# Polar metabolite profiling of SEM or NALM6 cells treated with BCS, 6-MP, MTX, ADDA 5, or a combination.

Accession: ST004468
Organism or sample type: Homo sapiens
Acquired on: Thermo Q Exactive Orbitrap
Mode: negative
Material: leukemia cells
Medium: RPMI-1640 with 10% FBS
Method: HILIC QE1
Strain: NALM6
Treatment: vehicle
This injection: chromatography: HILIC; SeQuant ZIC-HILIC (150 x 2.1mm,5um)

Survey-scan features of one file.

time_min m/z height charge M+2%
3.11 230.982 3.0e6 - -
3.11 204.979 3.0e6 - -
3.11 203.995 2.8e6 - -
3.11 123.994 2.5e6 - -
3.11 171.988 2.5e6 - -
3.11 277.962 2.4e6 - -
3.11 123.986 2.3e6 - -
3.11 261.975 2.1e6 - -
3.11 162.002 2.0e6 - -
3.11 201.002 2.0e6 - -
3.11 416.948 1.9e6 - -
3.11 277.975 1.9e6 - -
3.11 234.970 1.8e6 - -
3.11 287.998 1.7e6 - -
3.11 197.481 1.6e6 - -
3.11 228.997 1.5e6 - -
3.11 110.987 1.3e6 - -
3.11 277.944 1.3e6 - -
3.11 256.975 1.2e6 - -
3.11 140.989 1.2e6 - -
3.11 277.990 1.2e6 - -
3.11 214.987 1.1e6 - -
3.11 161.036 1.1e6 - -
3.11 283.265 1.0e6 - -
3.11 236.969 1.0e6 - -
3.11 426.914 9.9e5 - -
3.11 476.956 9.8e5 - -
3.11 333.043 9.7e5 - -
3.11 183.041 9.7e5 - -
3.11 436.046 9.6e5 - -
3.11 242.005 8.8e5 - -
3.11 231.955 8.5e5 - -
3.11 290.958 8.1e5 - -
3.11 262.983 7.3e5 - -
3.11 337.981 7.3e5 - -
3.11 229.016 6.9e5 - -
3.11 261.949 5.3e5 - -
3.11 232.964 5.2e5 - -
3.11 263.972 5.2e5 - -
3.11 305.979 4.5e5 - -
